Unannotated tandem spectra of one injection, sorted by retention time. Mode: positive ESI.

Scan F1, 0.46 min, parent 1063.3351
(110.991;5) (112.096;5) (113.043;5) (127.061;7) (181.903;9) (202.851;7) (203.032;7) (325.081;8) (780.661;9) (1063.331;100)

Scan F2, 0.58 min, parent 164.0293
(62.982;100) (120.003;83) (164.029;40)

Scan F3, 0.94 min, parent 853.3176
(101.071;5) (200.103;5) (217.119;7) (285.120;15) (310.053;4) (311.135;5) (327.167;5) (328.162;4) (345.178;5) (421.086;4) (438.112;10) (492.122;4) (509.149;14) (526.175;9) (619.197;7) (620.181;16) (637.208;100) (853.318;46)

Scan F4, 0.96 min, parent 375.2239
(69.070;8) (70.065;32) (72.081;8) (84.044;8) (84.081;61) (86.096;54) (88.039;9) (112.087;8) (129.102;31) (130.086;40) (141.102;10) (147.113;77) (156.102;19) (201.123;59) (211.155;12) (260.197;58) (276.167;10) (375.229;100)

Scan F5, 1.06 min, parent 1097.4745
(229.155;25) (241.082;20) (244.093;24) (339.203;15) (355.125;22) (357.214;18) (369.141;45) (373.136;13) (484.168;23) (501.195;50) (594.217;13) (612.227;86) (629.253;23) (723.259;22) (741.269;100) (758.296;17) (851.318;18) (869.328;57)

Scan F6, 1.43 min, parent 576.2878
(86.096;100) (129.102;11) (148.060;34) (187.108;55) (187.144;17) (197.129;16) (215.102;21) (215.139;18) (217.082;20) (247.129;24) (312.155;45) (316.150;10) (330.166;85) (358.160;14) (362.155;18) (401.239;62) (429.234;82) (576.291;91)

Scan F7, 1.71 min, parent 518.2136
(120.081;16) (206.066;10) (224.077;5) (242.087;13) (335.125;9) (353.135;21) (371.146;100) (389.156;3)

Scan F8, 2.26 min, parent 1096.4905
(226.082;10) (241.082;14) (243.109;10) (337.115;10) (339.203;10) (357.214;14) (369.141;20) (386.168;10) (466.158;10) (483.184;24) (500.211;18) (594.217;15) (611.243;74) (723.259;21) (740.286;100) (757.312;13) (851.318;26) (868.345;36)

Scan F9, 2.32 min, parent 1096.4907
(226.082;11) (241.082;17) (243.109;10) (337.114;11) (339.203;11) (357.214;15) (369.141;22) (386.167;13) (466.157;13) (483.184;22) (500.211;20) (594.216;17) (611.243;78) (723.258;25) (740.285;100) (757.311;12) (851.317;25) (868.344;38)

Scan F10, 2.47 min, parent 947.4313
(171.113;4) (181.097;4) (199.108;6) (217.119;6) (268.130;4) (274.104;3) (351.167;4) (369.178;8) (387.188;5) (543.242;3) (603.300;13) (630.275;4) (695.300;7) (713.311;13) (731.322;37) (911.411;3) (929.424;3) (947.434;100)

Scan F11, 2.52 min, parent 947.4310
(171.113;5) (181.098;4) (187.072;3) (199.108;6) (217.119;6) (268.130;4) (351.167;5) (369.178;8) (387.188;5) (543.242;3) (603.299;15) (630.274;4) (695.300;7) (713.311;12) (731.321;40) (911.412;3) (929.420;3) (947.433;100)

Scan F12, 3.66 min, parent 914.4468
(129.102;11) (217.118;4) (226.119;3) (337.151;3) (355.162;4) (394.173;7) (420.188;6) (438.199;8) (456.210;6) (466.194;3) (468.246;2) (549.231;3) (567.242;5) (585.252;12) (670.341;11) (680.326;5) (698.336;42) (914.448;100)

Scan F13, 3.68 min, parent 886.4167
(195.113;7) (199.108;9) (227.103;14) (296.161;5) (324.156;23) (340.187;5) (409.245;9) (437.240;12) (522.220;9) (551.283;7) (573.289;7) (635.304;10) (653.315;22) (670.341;100) (767.358;6) (850.395;5) (868.406;5) (886.416;50)

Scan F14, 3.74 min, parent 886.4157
(195.113;7) (199.108;9) (227.103;12) (324.156;22) (340.187;5) (409.245;8) (437.240;11) (522.220;8) (551.283;7) (573.289;6) (585.289;10) (635.304;10) (653.315;23) (670.341;100) (767.358;6) (850.396;5) (868.406;5) (886.417;71)

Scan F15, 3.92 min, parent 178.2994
(51.011;34) (75.026;100) (89.022;34) (95.060;91) (104.894;42) (138.184;33)

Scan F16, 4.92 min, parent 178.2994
(63.925;51) (69.055;65) (75.026;56) (95.060;62) (132.044;63) (132.081;100) (160.076;84)

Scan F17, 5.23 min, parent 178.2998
(75.026;90) (86.888;99) (150.171;100)

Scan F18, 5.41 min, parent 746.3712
(120.081;10) (159.113;11) (169.098;7) (187.108;7) (199.108;14) (217.134;34) (227.103;24) (245.114;100) (245.129;20) (316.166;6) (332.146;75) (355.198;6) (474.271;7) (489.234;71) (502.266;19) (560.271;18) (576.266;66) (746.372;59)

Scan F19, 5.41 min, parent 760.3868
(120.081;4) (169.097;4) (173.128;12) (187.108;3) (201.123;7) (217.134;14) (245.113;83) (272.161;4) (316.166;8) (369.216;4) (392.182;5) (417.234;8) (427.183;4) (488.287;6) (489.234;100) (516.282;25) (560.272;29) (760.392;95)

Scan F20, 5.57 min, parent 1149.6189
(217.134;16) (245.114;86) (268.166;4) (387.240;6) (392.182;5) (415.234;14) (489.235;60) (659.340;100)

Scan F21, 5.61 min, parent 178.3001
(75.026;48) (93.080;41) (94.109;35) (95.060;100)

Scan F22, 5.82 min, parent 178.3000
(105.070;100) (121.924;41) (164.810;40) (171.993;41)

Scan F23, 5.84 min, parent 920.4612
(180.102;11) (199.108;11) (217.134;11) (221.129;11) (227.103;31) (245.129;8) (249.124;21) (251.139;16) (261.124;12) (279.134;25) (344.182;100) (493.246;19) (523.256;23) (588.304;93) (836.420;46) (848.420;29) (866.431;48) (902.452;12)

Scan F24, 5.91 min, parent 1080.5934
(183.149;17) (211.144;9) (215.139;13) (308.197;17) (391.234;12) (409.245;14) (537.303;14) (610.356;8) (620.340;18) (638.350;21) (753.377;10) (765.413;12) (834.471;10) (848.450;7) (852.482;100) (866.461;46) (1062.583;8) (1080.592;96)

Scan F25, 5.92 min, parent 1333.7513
(178.134;8) (183.149;10) (211.144;11) (223.156;10) (251.151;15) (326.208;13) (344.182;3) (461.288;7) (576.351;100) (758.409;6)

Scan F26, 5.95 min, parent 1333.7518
(178.134;13) (183.149;19) (184.153;5) (211.144;33) (212.147;10) (223.155;23) (224.159;7) (251.150;34) (252.154;12) (326.208;23) (327.211;12) (461.288;8) (462.291;7) (576.352;83) (577.354;100) (578.358;51) (758.408;5) (759.413;7)

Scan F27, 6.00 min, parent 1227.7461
(178.134;4) (183.150;7) (211.145;12) (223.156;9) (244.130;3) (251.151;16) (326.208;13) (461.288;6) (576.352;100) (652.403;4)

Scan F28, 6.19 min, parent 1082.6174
(183.149;5) (200.139;4) (309.200;4) (410.247;5) (539.307;4) (621.343;4) (639.354;4) (640.356;6) (641.357;6) (837.476;4) (853.485;10) (854.487;31) (855.490;47) (866.481;4) (867.481;12) (868.486;22) (1064.603;6) (1082.616;100)

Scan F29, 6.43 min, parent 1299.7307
(129.102;3) (197.129;2) (198.124;2) (226.119;14) (339.203;10) (391.233;2) (468.246;15) (553.336;3) (567.315;3) (581.330;8) (652.402;3) (680.400;4) (858.477;2) (971.559;4) (1042.625;2) (1070.628;15) (1282.699;2) (1299.733;100)

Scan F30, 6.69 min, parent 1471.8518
(183.149;5) (308.197;7) (391.235;5) (409.245;7) (537.304;8) (610.357;4) (620.342;10) (638.352;13) (834.473;7) (865.479;9) (933.543;11) (1032.612;11) (1160.670;10) (1241.729;6) (1242.712;10) (1244.728;13) (1259.739;100) (1471.855;85)

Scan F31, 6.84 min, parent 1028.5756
(120.081;10) (217.134;8) (342.182;7) (343.185;8) (455.266;7) (456.269;12) (457.272;9) (473.295;6) (584.328;16) (585.331;19) (586.334;12) (782.465;12) (783.468;22) (784.470;35) (828.434;16) (829.437;52) (830.440;90) (1028.578;100)

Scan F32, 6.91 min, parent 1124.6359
(120.081;11) (217.134;14) (245.129;10) (342.182;15) (344.183;6) (358.214;5) (427.272;9) (455.267;18) (472.294;11) (486.273;6) (555.332;6) (583.327;33) (653.405;5) (682.396;7) (781.465;43) (926.504;100) (1107.548;4) (1124.641;59)

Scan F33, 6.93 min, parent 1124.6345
(120.081;8) (217.134;7) (245.129;6) (342.182;8) (343.185;6) (344.184;5) (455.266;6) (456.269;8) (473.296;5) (583.325;9) (584.328;17) (585.331;12) (781.462;8) (782.465;24) (783.467;34) (926.500;6) (927.503;38) (928.505;100)

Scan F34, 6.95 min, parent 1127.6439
(120.081;10) (217.134;8) (218.137;5) (245.129;5) (342.182;6) (343.185;5) (456.269;7) (457.272;6) (584.328;13) (585.331;13) (586.333;7) (782.465;14) (783.467;23) (784.470;25) (927.503;13) (928.506;44) (929.508;84) (1127.646;100)

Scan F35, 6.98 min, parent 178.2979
(145.905;100)

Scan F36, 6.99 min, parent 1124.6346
(120.081;6) (217.134;7) (245.129;11) (342.182;21) (344.182;8) (358.213;7) (427.271;13) (454.230;6) (455.266;27) (472.293;16) (486.272;9) (555.330;9) (583.325;47) (654.398;6) (682.393;10) (781.462;42) (926.500;100) (1124.638;63)

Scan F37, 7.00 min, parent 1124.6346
(120.081;8) (217.134;7) (218.137;4) (245.129;5) (342.182;4) (343.185;3) (344.184;3) (456.270;4) (583.324;5) (584.328;10) (585.331;8) (781.462;8) (782.465;22) (783.467;32) (926.499;6) (927.503;37) (928.506;100)

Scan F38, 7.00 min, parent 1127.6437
(120.081;6) (217.134;4) (343.183;4) (456.270;7) (457.272;4) (473.295;4) (583.323;5) (584.326;9) (585.329;10) (586.330;4) (782.462;15) (783.465;25) (784.467;22) (927.499;13) (928.504;41) (929.404;4) (929.505;81) (1127.641;100)

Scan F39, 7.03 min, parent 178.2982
(95.061;97) (95.961;100) (119.017;90)

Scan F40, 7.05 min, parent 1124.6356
(120.081;8) (217.134;10) (245.128;7) (342.181;13) (344.182;6) (427.270;9) (454.230;4) (455.265;16) (472.240;4) (472.292;9) (486.271;7) (555.329;5) (583.324;30) (653.402;4) (682.391;5) (781.460;38) (926.498;100) (1124.633;61)

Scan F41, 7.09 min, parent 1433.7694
(169.134;4) (217.134;5) (245.128;4) (342.182;9) (381.214;4) (409.209;8) (427.271;5) (455.266;19) (472.293;7) (486.272;4) (508.278;6) (555.331;5) (583.325;51) (607.346;6) (682.394;3) (827.431;100) (926.500;8)

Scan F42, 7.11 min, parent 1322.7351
(120.081;6) (197.129;4) (217.134;7) (245.129;5) (298.177;6) (342.182;7) (397.246;8) (427.271;5) (455.266;11) (472.293;5) (496.314;5) (555.331;4) (583.326;18) (827.432;69) (926.501;6) (950.574;8) (1078.633;21) (1322.740;100)

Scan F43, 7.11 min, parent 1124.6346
(120.081;17) (217.134;18) (245.129;13) (342.182;17) (358.213;5) (427.271;10) (455.266;23) (472.293;10) (486.272;7) (555.330;7) (583.325;39) (682.393;11) (752.472;17) (781.462;13) (827.431;92) (880.531;65) (926.500;28) (1124.637;100)

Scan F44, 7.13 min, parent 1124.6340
(120.081;25) (217.134;20) (245.129;14) (342.182;18) (455.266;17) (456.269;19) (472.293;13) (583.325;18) (584.328;29) (585.331;26) (754.477;18) (783.468;19) (827.430;13) (828.434;65) (829.437;100) (881.534;35) (882.537;79) (928.505;38)

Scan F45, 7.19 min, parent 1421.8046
(169.134;3) (217.134;6) (245.129;4) (296.197;3) (298.177;6) (342.182;6) (397.246;7) (427.272;4) (455.266;10) (472.293;5) (496.315;3) (555.331;4) (583.325;19) (926.500;56) (950.573;5) (1025.569;5) (1078.632;17) (1421.807;100)

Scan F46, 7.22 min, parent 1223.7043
(120.081;19) (217.133;17) (245.129;15) (342.181;19) (455.266;22) (456.268;19) (556.334;15) (583.324;21) (584.327;36) (585.329;22) (753.474;15) (754.478;16) (880.528;15) (881.531;47) (882.534;71) (927.499;62) (928.504;100) (1027.572;17)

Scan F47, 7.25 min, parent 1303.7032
(230.113;5) (252.134;4) (337.223;8) (338.227;5) (365.217;4) (366.223;6) (595.328;12) (596.329;13) (597.331;4) (660.782;4) (839.438;6) (840.455;5) (841.453;8) (1073.585;6) (1074.597;9) (1122.171;4) (1295.834;4) (1303.699;100)

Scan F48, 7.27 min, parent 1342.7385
(120.028;46) (128.962;40) (145.108;60) (146.178;56) (157.027;57) (178.134;61) (195.185;72) (205.132;59) (244.084;61) (247.232;71) (370.088;79) (389.251;100) (412.828;71) (499.432;68) (731.424;66) (904.105;71) (1244.677;85) (1259.876;79)

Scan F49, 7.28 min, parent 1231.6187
(155.082;24) (183.149;18) (207.146;11) (230.114;24) (252.133;11) (288.215;11) (337.223;56) (365.218;47) (532.317;10) (571.855;12) (580.657;13) (584.205;14) (594.324;100) (740.850;13) (838.445;56) (1001.514;15) (1002.510;64) (1134.660;15)

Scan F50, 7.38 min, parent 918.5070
(102.055;2) (102.058;1) (115.941;1) (116.885;1) (121.161;1) (184.829;1) (228.191;1) (296.137;3) (300.086;1) (420.201;1) (448.377;1) (506.274;6) (571.513;1) (573.628;1) (619.359;2) (722.390;2) (819.438;13) (918.507;100)

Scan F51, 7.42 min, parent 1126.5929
(162.091;11) (183.149;8) (230.114;11) (237.947;7) (253.193;8) (289.155;13) (337.223;30) (365.219;29) (428.214;8) (594.324;100) (609.344;12) (678.530;7) (711.275;8) (713.661;7) (838.446;24) (897.486;26) (928.506;13) (1126.600;63)

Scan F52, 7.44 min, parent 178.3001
(52.506;5) (71.710;6) (83.861;5) (91.517;5) (110.170;6) (135.265;5) (178.297;100)

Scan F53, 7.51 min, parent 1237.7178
(120.081;17) (217.134;12) (245.128;7) (342.182;13) (427.272;12) (455.267;23) (456.269;19) (472.294;12) (583.326;27) (584.328;21) (667.427;7) (767.488;14) (796.482;7) (894.547;20) (895.552;59) (926.500;28) (927.505;100) (1026.572;14)

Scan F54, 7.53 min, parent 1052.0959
(120.081;12) (217.134;10) (245.114;100) (308.198;8) (342.182;13) (355.162;9) (427.271;8) (455.267;18) (472.293;9) (537.304;7) (583.325;54) (620.342;9) (638.352;11) (827.431;100) (834.473;7) (926.498;10) (933.540;9) (1032.610;14)

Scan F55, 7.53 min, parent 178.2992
(61.011;83) (75.020;83) (120.897;100)

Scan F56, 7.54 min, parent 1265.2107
(120.081;11) (217.134;10) (226.119;12) (245.113;40) (340.162;16) (342.182;12) (355.162;8) (453.246;13) (455.266;17) (472.292;10) (583.325;48) (584.328;10) (635.352;11) (638.351;12) (653.362;26) (827.430;100) (828.434;30) (926.502;10)

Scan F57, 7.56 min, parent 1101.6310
(120.081;7) (183.149;7) (199.108;12) (217.134;12) (227.103;23) (229.118;8) (342.182;8) (344.182;71) (383.230;8) (455.266;11) (583.325;30) (620.342;7) (627.351;9) (638.352;11) (926.500;100) (1025.568;8) (1032.610;9) (1101.630;19)

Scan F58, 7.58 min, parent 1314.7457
(120.081;9) (199.108;10) (217.134;10) (226.119;11) (227.103;15) (245.129;8) (340.162;14) (344.182;45) (453.247;10) (455.266;12) (583.325;37) (635.352;12) (653.363;23) (926.500;100) (927.503;29) (933.543;9) (1025.568;9) (1032.612;9)

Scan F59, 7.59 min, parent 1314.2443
(120.081;9) (217.134;10) (226.119;10) (227.103;11) (340.162;14) (344.182;37) (427.271;10) (453.246;8) (454.231;7) (455.266;14) (537.304;7) (583.325;32) (635.351;10) (638.352;9) (653.363;18) (926.500;100) (1025.569;9) (1032.611;9)

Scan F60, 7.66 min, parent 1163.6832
(110.071;54) (127.087;34) (182.010;33) (208.993;36) (211.144;44) (212.148;45) (244.129;63) (245.133;41) (255.946;35) (310.213;42) (425.766;39) (479.822;37) (549.378;42) (922.565;100) (1076.080;43) (1117.713;62)

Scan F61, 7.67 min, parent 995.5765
(120.081;6) (211.145;6) (217.133;7) (245.113;100) (246.117;7) (308.196;7) (342.180;16) (355.161;6) (427.270;7) (455.265;16) (472.290;8) (583.323;48) (584.325;10) (620.338;8) (751.435;5) (827.428;51) (828.431;19) (926.501;6)

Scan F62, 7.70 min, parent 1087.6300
(110.071;8) (183.149;3) (223.156;4) (251.151;4) (284.139;5) (348.204;6) (370.214;3) (392.230;4) (461.289;3) (569.729;2) (621.350;3) (649.345;5) (734.435;7) (762.430;27) (786.490;3) (972.565;5) (1069.614;3) (1087.632;100)

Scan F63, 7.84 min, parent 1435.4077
(129.102;45) (131.960;14) (138.012;15) (144.151;15) (406.737;20) (475.825;23) (477.180;21) (526.371;25) (980.797;27) (1366.218;29) (1421.335;22) (1424.237;29) (1428.643;29) (1429.719;26) (1432.555;45) (1433.476;44) (1433.643;100)

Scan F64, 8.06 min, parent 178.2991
(84.998;34) (91.933;42) (136.112;100) (146.140;30) (150.091;38)

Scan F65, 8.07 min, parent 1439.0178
(235.051;22) (238.301;26) (290.164;31) (316.872;26) (491.353;30) (991.472;36) (1428.815;34) (1432.697;45) (1432.939;35) (1435.014;47) (1435.801;33) (1436.172;35) (1436.371;32) (1437.235;100) (1437.425;94)

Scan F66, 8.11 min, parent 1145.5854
(217.898;4) (220.868;4) (449.251;4) (771.213;4) (1046.517;14) (1145.585;100)

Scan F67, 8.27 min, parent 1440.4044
(149.821;32) (160.826;36) (244.197;41) (254.804;45) (338.971;45) (347.782;45) (641.521;47) (887.623;46) (916.977;46) (1069.022;57) (1423.016;63) (1428.484;53) (1435.556;95) (1436.776;87) (1438.616;84) (1438.787;100)

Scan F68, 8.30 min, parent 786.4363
(96.894;1) (129.111;2) (159.962;2) (215.886;2) (216.153;2) (304.200;2) (438.752;2) (483.212;2) (515.321;7) (544.530;2) (576.487;2) (658.380;15) (741.416;8) (769.413;7) (786.438;100)

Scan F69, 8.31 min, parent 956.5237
(97.951;5) (98.884;6) (99.861;5) (127.897;6) (155.082;13) (183.149;15) (210.977;11) (217.134;12) (296.197;45) (312.201;10) (427.860;12) (450.271;100) (513.175;11) (661.335;12) (694.391;82) (809.980;11) (898.139;12) (956.522;98)

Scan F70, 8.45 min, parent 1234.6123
(115.125;3) (123.852;5) (216.765;7) (227.779;6) (312.052;6) (356.739;7) (359.204;7) (384.872;6) (453.663;6) (529.468;6) (648.315;7) (691.097;6) (907.766;8) (1145.602;14) (1217.582;11) (1234.610;100)

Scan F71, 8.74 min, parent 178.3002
(96.866;100)

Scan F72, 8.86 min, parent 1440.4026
(127.928;17) (136.075;21) (241.042;21) (362.308;24) (681.187;27) (758.015;26) (835.943;27) (1391.016;29) (1420.159;30) (1435.406;33) (1437.310;41) (1437.491;28) (1438.626;61) (1438.862;100)

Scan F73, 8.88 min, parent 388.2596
(89.060;2) (166.894;2) (221.129;3) (281.344;2) (304.202;7) (388.260;100)

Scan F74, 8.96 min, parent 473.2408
(80.948;100) (415.282;5) (437.264;73) (473.241;80)

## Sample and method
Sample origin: Bifidobacterium longum
MS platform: Orbitrap Fusion Lumos
Preparation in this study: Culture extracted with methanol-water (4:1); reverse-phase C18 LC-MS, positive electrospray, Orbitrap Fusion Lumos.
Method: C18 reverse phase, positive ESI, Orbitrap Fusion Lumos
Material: culture
Treatment: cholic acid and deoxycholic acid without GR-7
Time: 8 hours
Extract: methanol-water (4:1)
Study: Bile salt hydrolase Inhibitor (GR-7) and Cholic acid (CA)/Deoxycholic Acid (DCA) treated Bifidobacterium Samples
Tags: Bifidobacterium, Bile Acids, GR-7
Repository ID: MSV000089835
